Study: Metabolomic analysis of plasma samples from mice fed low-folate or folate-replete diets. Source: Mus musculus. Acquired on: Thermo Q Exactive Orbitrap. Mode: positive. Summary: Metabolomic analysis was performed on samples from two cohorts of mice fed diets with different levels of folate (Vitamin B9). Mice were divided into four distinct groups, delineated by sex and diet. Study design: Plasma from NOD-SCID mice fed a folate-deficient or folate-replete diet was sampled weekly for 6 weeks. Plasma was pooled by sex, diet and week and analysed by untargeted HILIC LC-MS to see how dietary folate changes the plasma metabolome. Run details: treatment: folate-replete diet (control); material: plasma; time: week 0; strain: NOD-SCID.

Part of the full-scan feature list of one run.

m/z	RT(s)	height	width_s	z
345.078	550	1.1e6	8	-
469.079	550	8.4e5	13	-
301.074	550	7.7e5	8	-
823.013	550	7.5e5	14	-
219.026	550	6.4e5	7	-
759.212	550	5.8e5	10	-
811.602	550	5.0e5	34	-
807.571	550	3.2e5	14	-
276.074	550	3.0e5	6	-
385.150	551	1.1e6	10	-
744.775	551	1.0e6	8	-
715.853	551	7.0e5	9	-
323.094	551	5.8e5	9	-
487.089	551	4.7e5	8	-
743.693	551	4.1e5	9	-
383.217	551	2.4e5	9	-
130.043	552	6.5e5	16	-
147.069	552	6.3e5	10	-
970.251	552	5.4e5	15	-
652.343	552	5.0e5	9	-
715.710	554	9.0e5	14	-
822.910	554	8.7e5	13	-
714.470	554	6.1e5	9	-
853.432	554	4.7e5	14	-
715.758	555	9.2e5	17	-
715.567	555	8.0e5	13	-
286.151	555	4.2e5	7	-
161.092	555	3.3e5	7	-
128.082	555	3.2e5	6	-
357.107	556	9.4e5	7	-
132.102	556	9.1e5	10	-
790.943	556	7.5e5	16	-
331.111	556	7.0e5	10	-
822.802	556	5.6e5	9	-
808.581	556	5.1e5	23	-
154.100	556	4.1e5	5	-
117.091	557	8.9e5	267	-
714.184	557	5.0e5	8	-
152.128	557	4.2e5	50	-
680.053	557	4.1e5	9	-
170.062	558	1.1e6	9	-
681.903	558	9.4e5	16	-
653.519	558	8.3e5	16	-
790.889	558	7.6e5	14	-
970.586	558	6.4e5	13	-
315.127	558	6.2e5	6	-
110.027	558	6.1e5	12	-
315.115	558	5.8e5	5	-
440.206	558	3.8e5	9	-
744.725	559	6.6e5	7	-
868.401	559	5.2e5	12	-
744.440	559	5.2e5	10	-
875.232	559	4.9e5	30	-
711.013	559	4.9e5	12	-
293.145	561	7.8e5	10	-
316.054	561	4.6e5	6	-
147.123	562	1.0e6	12	-
311.123	562	8.9e5	13	-
749.989	562	3.6e5	7	-
358.164	563	8.8e5	13	-
714.422	563	6.3e5	9	-
834.883	563	4.5e5	9	-
522.120	564	9.8e5	6	-
795.057	564	5.0e5	10	-
165.114	564	3.6e5	158	-
647.134	564	3.5e5	5	-
790.835	565	9.4e5	3	-
781.813	565	8.0e5	13	-
683.314	565	4.3e5	6	-
126.026	565	2.8e5	8	-
652.300	566	7.0e5	5	-
744.583	566	6.6e5	15	-
715.901	566	6.3e5	10	-
108.011	566	6.1e5	13	-
167.049	566	5.6e5	13	-
781.912	566	5.5e5	14	-
744.536	566	5.3e5	23	-
787.709	566	5.0e5	13	-
653.693	566	3.8e5	9	-
749.240	566	2.6e5	5	-
791.152	567	4.5e5	12	-
433.331	567	3.4e5	99	-
968.807	567	3.0e5	10	-
715.471	569	3.8e5	12	-
626.080	569	3.8e5	6	-
365.207	569	2.5e5	28	-
189.113	569	2.5e5	97	-
398.033	570	7.6e5	16	-
682.039	570	6.2e5	15	-
501.066	570	5.8e5	8	-
87.055	570	5.6e5	9	-
968.473	570	5.2e5	14	-
264.054	570	4.4e5	13	-
338.156	570	3.7e5	8	-
213.094	570	3.6e5	146	-
873.428	570	3.3e5	16	-
116.034	570	3.1e5	8	-
525.044	570	2.1e5	7	-
523.048	571	9.4e5	13	-
652.388	571	6.3e5	12	-
710.783	571	6.1e5	13	-
791.047	571	4.3e5	16	-
273.018	571	3.6e5	14	-
750.143	571	2.8e5	15	-
683.268	572	6.7e5	7	-
683.315	573	5.8e5	5	-
681.993	573	5.0e5	8	-
295.095	573	3.9e5	9	-
835.602	573	2.8e5	43	-
653.736	573	1.8e5	7	-
263.123	573	1.7e5	6	-
148.004	574	1.1e6	17	-
155.043	574	1.1e6	13	-
212.105	574	4.1e5	9	-
714.231	574	3.7e5	13	-
750.343	574	2.9e5	8	-
750.094	574	2.9e5	6	-
484.106	574	1.8e5	8	-
369.351	574	1.7e5	18	-
460.193	574	1.6e5	8	-
169.986	576	9.5e5	26	-
189.087	576	4.7e5	18	-
681.857	576	4.2e5	9	-
219.134	576	3.2e5	12	-
652.126	576	2.3e5	13	-
226.116	577	3.9e5	15	-
787.763	577	3.1e5	6	-
249.144	577	2.8e5	12	-
822.910	577	2.8e5	11	-
307.026	577	2.0e5	14	-
269.115	577	1.8e5	8	-
185.032	577	1.5e5	9	-
119.090	577	1.4e5	7	-
101.060	578	5.7e5	51	-
653.474	578	5.0e5	8	-
714.422	578	3.4e5	7	-
203.114	578	3.2e5	11	-
714.516	578	3.2e5	13	-
710.740	578	3.0e5	8	-
100.076	578	2.7e5	20	-
109.076	578	2.1e5	22	-
140.118	578	1.5e5	12	-
241.155	578	1.4e5	12	-
190.071	579	2.4e5	12	-
212.104	580	3.6e5	21	-
714.470	580	3.3e5	6	-
625.120	580	2.6e5	7	-
191.040	580	1.7e5	6	-
781.862	581	4.3e5	13	-
970.477	581	3.1e5	8	-
202.071	581	2.3e5	11	-
751.695	581	2.2e5	6	-
680.139	581	1.6e5	9	-
683.178	583	5.7e5	12	-
750.296	583	4.0e5	22	-
744.394	583	3.4e5	9	-
744.774	583	3.3e5	9	-
213.123	583	2.4e5	12	-
178.059	583	1.9e5	13	-
168.044	583	1.9e5	9	-
379.121	583	1.9e5	6	-
260.074	583	1.7e5	15	-
405.199	583	1.3e5	13	-
203.053	584	8.8e5	15	-
255.134	584	8.1e5	11	-
241.079	584	5.4e5	9	-
714.327	584	4.4e5	23	-
600.617	584	4.3e5	19	-
751.495	584	4.2e5	16	-
853.370	584	1.8e5	16	-
229.129	584	1.6e5	5	-
136.022	584	1.5e5	13	-
193.095	584	1.4e5	6	-
789.308	585	1.9e5	7	-
156.066	585	1.2e5	5	-
744.727	586	6.1e5	9	-
823.013	586	4.2e5	29	-
909.907	586	3.0e5	11	-
157.074	586	2.4e5	26	-
186.124	586	2.2e5	106	-
172.072	586	1.9e5	9	-
606.942	587	8.8e5	12	3
365.105	587	7.1e5	11	-
150.014	587	5.2e5	9	-
653.606	587	4.8e5	26	-
212.085	587	4.7e5	113	-
79.043	587	3.1e5	8	-
92.046	587	2.8e5	9	-
789.616	587	2.6e5	33	-
212.177	587	2.3e5	41	-
310.056	587	2.3e5	6	-
791.156	587	2.2e5	8	-
813.617	587	1.9e5	7	-
88.039	589	9.6e5	8	-
216.063	589	7.7e5	8	-
288.074	589	6.5e5	11	-
175.108	589	4.6e5	11	-
238.045	589	4.2e5	9	-
212.105	589	4.2e5	29	-
808.582	589	3.4e5	109	-
822.962	589	3.3e5	16	-
822.855	589	3.2e5	29	-
101.035	589	2.4e5	9	-
445.164	589	2.1e5	9	-
781.558	589	2.0e5	15	-
329.005	589	2.0e5	19	-
119.058	589	1.6e5	5	-
123.055	589	1.5e5	12	-
212.087	590	5.2e5	102	-
653.388	590	4.5e5	5	-
423.183	590	2.2e5	22	-
790.889	590	2.2e5	20	-
683.223	591	6.0e5	22	-
103.955	591	4.1e5	103	-
750.249	591	3.3e5	16	-
215.094	591	2.7e5	105	-
970.697	591	2.3e5	11	-
384.115	591	2.0e5	8	-
259.140	592	1.1e6	13	-
164.092	592	5.6e5	12	-
744.632	592	5.3e5	14	-
744.869	592	4.3e5	20	-
682.039	592	4.0e5	7	-
822.804	592	3.4e5	16	-
715.664	593	5.3e5	23	-
783.570	593	4.4e5	16	-
710.875	593	4.0e5	20	-
823.065	593	3.8e5	21	-
680.011	593	2.9e5	16	-
192.024	593	2.0e5	7	-
387.190	594	1.1e6	13	-
652.299	594	7.1e5	8	-
89.055	594	5.7e5	12	-
159.023	594	5.6e5	11	-
968.361	594	5.1e5	16	-
176.041	594	4.5e5	12	-
873.530	594	4.3e5	12	-
781.963	594	4.1e5	15	-
873.328	594	4.0e5	15	-
159.068	594	3.7e5	15	-
153.064	594	3.4e5	15	-
711.013	594	3.4e5	8	-
176.093	594	3.2e5	14	-
206.055	594	3.1e5	16	-
236.041	594	2.6e5	9	-
327.008	594	2.5e5	247	-
200.103	596	9.0e5	14	-
710.786	596	7.0e5	7	-
751.446	596	6.6e5	8	-
715.758	596	5.3e5	25	-
751.596	596	5.0e5	12	-
181.058	596	4.4e5	13	-
107.065	596	4.3e5	11	-
681.994	596	4.2e5	9	-
750.045	596	3.9e5	13	-
199.082	596	3.6e5	13	-
215.114	596	2.8e5	11	-
130.098	597	1.1e6	13	-
351.198	597	1.0e6	9	-
683.178	597	7.5e5	5	-
653.520	597	6.6e5	8	-
791.271	597	5.9e5	13	1
142.050	597	4.1e5	14	-
395.162	597	3.3e5	8	-
153.071	597	3.2e5	12	-
254.080	597	2.8e5	11	-
133.097	598	1.1e6	13	-
160.074	598	9.4e5	12	-
750.198	598	6.3e5	9	-
409.172	598	5.5e5	11	-
626.373	598	5.4e5	12	-
262.051	598	4.2e5	27	-
710.831	598	3.6e5	11	-
751.297	598	3.3e5	7	-
332.193	598	3.2e5	8	-
279.159	598	2.8e5	55	-
420.318	598	2.6e5	632	-
109.101	598	1.9e5	82	-
249.108	599	7.8e5	12	-
159.071	599	7.7e5	9	-
158.093	599	5.2e5	13	-
86.060	599	2.7e5	79	-
111.055	599	2.2e5	81	-
257.149	599	1.8e5	82	-
369.351	599	1.6e5	79	-
653.780	600	5.1e5	12	-
744.488	600	4.4e5	38	-
683.405	600	4.3e5	12	-
159.025	600	4.0e5	8	-
626.248	600	3.4e5	12	-
822.905	600	3.3e5	17	-
653.476	600	3.3e5	16	-
176.043	600	2.9e5	8	-
683.133	601	6.0e5	8	-
715.902	601	5.7e5	8	-
285.119	601	5.3e5	13	-
121.966	601	3.8e5	119	-
205.082	601	3.7e5	9	-
652.211	601	2.9e5	9	-
968.809	601	2.5e5	6	-
781.661	601	2.1e5	12	-
150.027	601	1.8e5	77	-
790.945	601	1.7e5	7	-
199.119	603	2.8e5	15	-
683.314	604	5.6e5	26	-
357.122	604	4.0e5	13	-
219.098	604	2.1e5	13	-
92.046	605	5.3e5	11	-
184.058	605	2.2e5	7	-
781.614	605	2.0e5	8	-
98.060	605	2.0e5	8	-
178.009	605	1.8e5	6	-
134.045	606	7.3e5	11	-
183.019	606	4.3e5	9	-
653.650	606	3.3e5	6	-
853.432	606	2.7e5	13	-
123.055	606	2.1e5	60	-
271.104	607	5.5e5	13	-
744.680	607	4.5e5	8	-
710.739	607	4.0e5	7	-
74.096	607	3.4e5	19	-
683.495	607	2.9e5	9	-
121.045	607	2.7e5	9	-
212.105	609	3.6e5	68	-
527.158	609	2.9e5	21	-
685.314	609	2.8e5	9	-
360.150	609	2.6e5	19	-
213.135	609	2.5e5	12	-
333.140	609	2.0e5	7	-
239.150	609	1.6e5	11	-
132.066	609	1.2e5	17	-
97.991	609	1.2e5	40	-
365.105	610	1.1e6	14	1
233.915	610	9.0e5	112	-
173.021	610	7.0e5	9	-
195.003	610	5.6e5	11	-
715.854	610	2.5e5	14	-
682.086	610	2.3e5	7	-
170.045	610	1.8e5	7	-
193.134	610	1.7e5	72	-
381.079	610	1.7e5	9	-
212.081	610	1.7e5	36	-
210.037	610	1.6e5	5	-
250.999	610	1.5e5	7	-
225.123	610	1.4e5	5	-
813.618	610	1.2e5	13	-
325.113	610	1.2e5	7	-
270.101	611	6.3e5	11	-
781.762	611	4.6e5	7	-
98.984	611	4.6e5	11	-
216.985	611	2.8e5	11	-
272.980	611	1.6e5	7	-
157.074	611	1.1e5	8	-
272.135	612	2.2e5	15	-
178.071	613	4.3e5	9	-
714.519	613	2.4e5	19	-
822.804	613	2.2e5	9	-
822.858	613	2.0e5	9	-
273.119	613	1.4e5	9	-
873.328	613	1.4e5	7	-
158.081	613	1.1e5	11	-
710.921	614	2.8e5	20	-
744.727	614	2.7e5	17	-
365.207	614	2.0e5	467	-
260.070	614	1.6e5	8	-
203.053	614	1.1e5	9	-
715.616	616	4.3e5	15	-
744.823	616	3.9e5	8	-
152.047	616	3.5e5	148	-
873.429	616	3.4e5	21	-
155.107	616	3.1e5	233	-
263.160	616	3.0e5	25	-
681.857	616	2.8e5	15	-
744.535	617	4.1e5	8	-
751.497	617	3.4e5	8	-
123.040	617	3.4e5	67	-
166.071	617	2.5e5	19	-
750.586	617	2.1e5	15	-
131.118	617	1.7e5	11	-
618.182	617	1.5e5	42	-
87.399	617	1.2e5	37	-
314.075	618	6.6e5	9	-
679.880	618	4.4e5	8	-
781.863	618	3.5e5	11	-
439.142	618	2.6e5	9	-
74.060	618	1.5e5	73	-
275.135	618	1.4e5	7	-
342.064	618	1.4e5	5	-
259.092	618	1.4e5	7	-
114.066	618	1.3e5	19	-
653.519	619	3.9e5	6	-
182.084	619	3.1e5	15	-
320.083	619	2.7e5	12	-
714.424	619	2.6e5	9	-
626.498	619	2.6e5	12	-
290.020	619	2.1e5	9	-
202.180	619	2.1e5	198	-
237.911	619	1.9e5	85	-
277.116	619	1.9e5	12	-
487.207	619	1.3e5	7	-
